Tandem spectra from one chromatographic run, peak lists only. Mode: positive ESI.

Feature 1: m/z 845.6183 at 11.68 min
207.0871 3
217.0691 4
222.0991 2
226.9376 4
233.0699 2
235.0779 2
279.0750 10
297.0840 3
298.0919 2
309.1626 2
385.1744 2
659.5529 2
673.4695 7
674.4751 3
733.4868 3
734.4880 2
741.5960 3
785.5959 8
786.5963 5
787.5939 3
841.6911 3
842.6506 15
842.7117 6
843.5091 2
843.6512 6
845.6136 100

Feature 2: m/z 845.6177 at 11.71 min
189.0721 2
224.1866 4
233.0640 3
251.0735 2
261.0620 1
279.0741 7
297.0854 6
673.4638 5
674.4669 2
731.5233 1
733.4865 6
785.5929 6
786.5956 4
787.6012 2
841.6767 4
842.6502 11
843.6550 10
845.6159 100

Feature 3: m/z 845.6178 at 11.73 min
207.0878 3
221.0982 2
233.0671 2
235.0784 5
251.0787 2
261.0612 2
279.0755 15
280.0755 3
285.1364 2
297.0839 10
317.1542 3
341.2003 3
561.3544 3
603.2929 2
673.4639 4
733.4892 5
734.4781 2
785.5965 6
786.5938 4
814.7038 2
841.6940 3
842.5936 2
842.6469 8
843.6486 6
843.6984 6
845.6154 100

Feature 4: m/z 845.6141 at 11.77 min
178.0862 3
210.1660 2
233.0675 4
235.0840 3
261.0607 3
279.0721 10
280.0755 3
297.0840 11
299.0890 3
308.1856 3
359.2151 3
587.4743 2
673.4674 6
674.4557 4
733.4922 3
741.5981 4
774.5472 3
785.5911 8
841.6743 6
842.6618 5
842.7390 2
843.6036 3
843.6855 9
845.6146 100

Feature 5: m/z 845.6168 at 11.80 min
128.1206 3
177.0698 3
197.0578 4
223.0772 3
233.0671 3
251.0778 5
261.0617 6
279.0727 21
297.0852 25
588.4713 4
622.3759 3
673.4600 4
674.4684 3
709.5551 4
782.6318 3
785.5843 7
842.6482 3
842.6932 7
843.4922 3
843.6381 4
843.7061 12
845.6133 100

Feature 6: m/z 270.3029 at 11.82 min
102.1010 3
184.1866 3
186.2030 25
187.2128 2
204.0439 2
226.2362 20
227.2380 3
254.2350 2
268.2515 2
270.3030 100

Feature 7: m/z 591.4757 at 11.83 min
95.0202 5
107.0560 5
262.2405 5
307.1917 24
335.2455 18
336.2507 8
588.4537 6
588.5497 37
589.3663 8
589.4184 11
589.5465 10
591.4772 100

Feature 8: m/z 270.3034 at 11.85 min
83.0564 2
100.0843 3
184.1916 3
186.2033 39
187.2066 3
226.2370 21
227.2423 6
230.1252 3
270.3030 100

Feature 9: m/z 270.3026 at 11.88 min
69.0376 3
102.0998 4
114.1027 4
170.1717 3
186.2038 30
187.2079 8
204.0441 2
226.2399 15
227.2403 3
229.1397 2
268.2489 3
270.3038 100

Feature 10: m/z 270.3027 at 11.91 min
97.0734 2
148.0682 2
184.1932 2
186.2033 27
226.2348 23
227.2401 3
255.2370 2
270.3019 100

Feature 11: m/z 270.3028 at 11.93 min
83.0576 5
144.0730 3
158.1710 4
184.1891 4
186.2048 29
187.2094 7
204.0440 3
226.2389 24
227.2406 5
230.1200 4
268.2539 3
270.3023 100

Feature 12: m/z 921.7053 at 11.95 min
309.2688 3
310.2649 2
387.1693 1
521.2606 2
537.2230 2
538.2369 1
566.2349 1
580.2707 2
614.2432 1
621.2677 1
623.2684 1
625.2334 1
639.2799 2
640.3092 2
641.2907 1
644.2349 1
645.2686 4
646.2757 2
790.4191 1
851.5616 1
900.5652 1
917.7452 1
918.1848 1
918.5725 2
918.6663 1
919.5690 2
921.7051 100

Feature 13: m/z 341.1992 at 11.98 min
123.0599 7
149.0717 5
204.0372 7
209.0589 5
339.1820 24
341.1982 100

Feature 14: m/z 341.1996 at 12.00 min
97.0725 6
161.0747 5
205.9925 10
211.1030 4
315.1858 5
323.1876 5
339.1873 21
341.1990 100

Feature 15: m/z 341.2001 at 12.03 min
134.9783 9
143.0632 6
149.0740 6
171.0949 6
197.0578 6
204.0435 6
250.2016 5
339.1823 16
341.2003 100

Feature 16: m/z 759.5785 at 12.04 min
97.0752 1
101.0421 1
119.0602 1
135.0930 1
147.0960 2
159.0963 1
161.1136 2
162.1144 1
179.1242 1
184.0550 1
189.1454 1
203.1600 1
215.1635 1
226.9396 1
255.1954 2
257.2122 1
275.1461 1
293.2017 1
297.2337 1
311.2656 1
349.1940 2
349.2648 1
350.1933 1
363.2079 1
383.3586 3
409.3712 2
535.3227 5
536.3265 2
647.4490 15
648.4532 4
649.4633 3
756.6107 2
757.4008 1
757.5760 8
757.6172 8
759.5779 100

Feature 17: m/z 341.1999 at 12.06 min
83.0593 4
109.0375 6
134.9817 5
161.0768 4
204.0428 7
339.1856 30
341.1983 100

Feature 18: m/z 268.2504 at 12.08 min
97.0759 10
98.0670 11
142.1372 11
186.2022 100
226.2377 65
227.2397 16
268.2529 25

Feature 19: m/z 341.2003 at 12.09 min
134.9789 6
149.0376 4
185.1156 4
204.0445 5
339.1327 6
339.1838 17
341.1984 100

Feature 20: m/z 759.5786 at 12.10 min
101.0436 1
133.0768 1
135.0922 1
146.9591 1
147.0945 2
147.9921 1
149.1106 2
161.1090 1
175.1307 1
179.1230 1
184.0542 1
189.1491 1
201.1499 1
215.1618 1
216.9076 1
226.9375 3
255.1929 1
311.2626 3
349.1913 6
349.2685 1
350.1913 2
383.3605 2
409.3854 1
423.1866 1
517.3107 1
535.3221 4
536.3271 2
647.4520 12
648.4588 5
649.4512 1
689.5002 1
756.5334 1
756.6255 1
757.3834 1
757.5819 10
759.5786 100

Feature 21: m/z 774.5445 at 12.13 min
83.0566 4
95.0587 3
97.0767 3
111.0923 3
120.9416 20
121.0755 3
135.0945 7
145.9751 5
147.0973 4
163.9867 44
184.0550 35
203.1655 3
226.9363 7
307.2883 21
308.2916 7
383.3584 3
409.3756 3
414.2688 3
445.2647 4
447.2759 3
463.2166 21
464.2158 6
611.5410 9
612.5500 9
633.5239 39
634.5236 14
635.5369 3
651.5359 8
652.5338 4
731.5022 84
732.5051 38
733.5115 13
734.5165 3
771.6273 13
772.5740 32
774.5455 100

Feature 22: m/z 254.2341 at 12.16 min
72.0493 4
83.0555 7
86.0686 4
95.0584 6
100.0859 7
109.0770 5
111.0907 3
123.0926 5
137.1072 3
156.1528 7
170.1360 3
172.0630 5
193.1078 3
196.0653 3
199.1160 3
210.2071 8
212.2211 100
213.2250 11
254.2355 24

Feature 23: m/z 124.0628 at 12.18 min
82.0367 4
83.0313 30
84.0163 6
121.0628 4
122.0721 14
124.0627 100

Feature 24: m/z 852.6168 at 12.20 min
71.0550 3
85.0727 9
99.0904 4
113.1071 4
127.1240 5
131.0626 3
141.1405 3
155.1580 4
158.9428 8
169.1769 4
174.9314 3
183.1938 5
184.0556 11
200.9357 7
226.9356 22
242.9153 3
253.2759 4
309.3038 3
310.9189 10
323.2705 3
327.3167 3
336.9177 3
362.9145 4
378.9093 15
379.9070 5
425.2961 5
428.3140 11
446.8971 7
514.8868 3
665.6014 5
666.5914 4
667.6026 100
668.6074 67
669.6088 12
670.6113 3
850.7258 5

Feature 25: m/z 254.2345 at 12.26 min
74.9068 8
83.0554 10
107.0597 7
115.9390 16
128.1219 8
133.8370 11
133.9492 5
137.9439 7
156.1538 8
169.8613 7
173.0639 5
193.8427 5
202.8546 7
210.8728 6
212.2201 100
213.2224 12
228.8783 6
230.8582 6
241.0197 8
254.2352 25

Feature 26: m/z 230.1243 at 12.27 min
66.0018 4
83.0313 2
86.9129 3
95.9228 3
100.9294 9
101.9371 5
105.0449 3
107.0344 48
108.0382 3
115.9372 2
116.9279 14
117.9353 8
118.9431 54
119.9332 2
119.9492 11
120.9221 3
120.9419 7
121.9467 4
124.0627 89
128.9383 17
129.9453 4
130.9359 8
131.9440 3
134.9397 4
135.9445 3
136.9375 4
141.9595 4
145.9334 9
148.0654 36
149.0613 25
150.9371 11
151.9398 3
171.0595 3
172.0654 10
189.0939 14
230.1245 100

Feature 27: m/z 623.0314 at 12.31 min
289.9331 4
331.9440 6
351.9508 6
393.9634 15
413.9701 10
415.9665 10
455.9824 14
475.9903 15
477.9866 27
478.9825 4
540.0043 74
541.0056 8
558.0156 27
623.0314 100

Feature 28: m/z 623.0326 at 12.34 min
289.9333 5
331.9446 10
351.9504 6
393.9639 17
413.9695 9
415.9648 12
455.9822 14
457.9802 6
475.9889 15
477.9856 33
478.9810 4
540.0034 84
541.0089 10
558.0141 28
623.0312 100

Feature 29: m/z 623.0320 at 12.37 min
289.9318 5
331.9441 7
351.9521 6
353.9468 4
393.9638 16
413.9706 10
415.9658 9
455.9831 12
457.9796 4
475.9909 15
477.9855 28
540.0035 76
541.0066 9
558.0151 25
623.0323 100

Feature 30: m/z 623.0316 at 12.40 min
289.9320 4
331.9441 8
351.9523 6
393.9630 17
413.9726 14
415.9663 11
455.9829 14
457.9798 5
475.9881 15
477.9857 28
540.0038 75
541.0071 8
558.0140 24
623.0317 100

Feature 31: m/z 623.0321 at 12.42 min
289.9318 4
331.9446 9
351.9514 9
393.9639 19
413.9709 10
415.9666 13
455.9842 14
457.9783 5
475.9906 18
477.9861 31
478.9835 4
540.0043 83
541.0052 8
558.0146 26
623.0319 100

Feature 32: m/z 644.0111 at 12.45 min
95.0612 5
117.9374 5
174.8878 5
210.9136 5
214.9012 13
217.8566 5
230.8757 8
232.9078 5
236.9059 5
248.8842 11
250.9261 7
264.2550 6
265.2516 5
266.9001 11
268.9070 5
278.8913 9
323.1822 8
325.2030 40
326.2064 15
327.2225 31
328.2257 10
339.1857 14
341.1990 53
342.2024 9
343.2170 13
365.8323 5
369.9056 5
388.7243 5
444.8278 5
500.4784 7
502.4958 18
508.8738 5
518.4968 6
591.6078 5
644.0107 100

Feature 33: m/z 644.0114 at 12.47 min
214.9004 9
228.8902 6
229.8801 8
230.8741 5
244.9007 6
246.8460 7
248.8897 10
250.9216 9
253.8940 5
266.8975 8
280.8783 5
292.8665 6
296.8902 5
313.1310 6
323.1901 6
325.2030 76
326.2067 19
327.1802 9
327.2204 36
328.2244 8
338.7995 6
339.1862 13
340.1816 6
340.8289 6
341.2006 47
342.2057 6
343.2140 9
381.2904 5
402.7675 5
461.7737 5
491.7069 5
492.8601 5
502.4925 8
520.5056 5
622.0350 5
644.0069 100

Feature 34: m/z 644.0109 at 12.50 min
144.9745 3
174.8816 7
174.9757 4
230.8752 5
248.8848 6
264.8607 3
282.8747 3
300.9085 3
318.8716 3
323.1880 10
324.1908 7
325.2044 44
326.2091 18
327.2175 12
328.2235 5
329.1993 4
336.7994 3
339.1833 10
340.1852 4
341.1980 34
342.1986 7
343.2193 10
351.0983 3
354.8042 3
357.1461 3
387.1740 4
520.5013 3
622.0316 3
623.0323 3
629.1199 3
644.0126 100

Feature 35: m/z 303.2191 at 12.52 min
91.0254 27
93.0418 56
95.0206 28
95.0574 62
105.0428 63
107.0593 85
109.0383 81
109.0748 59
119.0596 100
121.0757 65
123.0925 24
131.0614 50
133.0784 57
135.0574 39
143.0617 29
145.0781 69
147.0927 67
149.0733 41
157.0785 51
159.0956 47
161.0738 72
161.1109 33
163.0904 75
169.0815 45
171.0979 38
173.1123 44
175.0912 50
177.1086 24
187.1278 27
189.1077 32
189.1453 27
201.1462 29
226.8773 52
267.1951 25
285.2093 42
303.2185 40

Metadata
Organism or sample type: Sarcophyton glaucum
Mass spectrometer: maXis
Study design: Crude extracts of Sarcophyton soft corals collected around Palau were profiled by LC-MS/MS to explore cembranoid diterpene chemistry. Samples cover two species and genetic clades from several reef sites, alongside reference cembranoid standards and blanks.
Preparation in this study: Dried coral extracted with dichloromethane-methanol (1:1); reverse phase C18 LC, ESI positive, maXis QTOF; technical replicates and duplicate injections; internal standard added.
Material: soft coral crude extract
Setting: Short Drop-Off, outer slope
Method: C18 reverse phase, ESI positive, maXis
Latitude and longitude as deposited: 7.26 N, 134.52 E
Extract: dichloromethane-methanol (1:1)
Strain: S. glaucum clade F
Project: Sarcophyton coral samples from Palau
Accession: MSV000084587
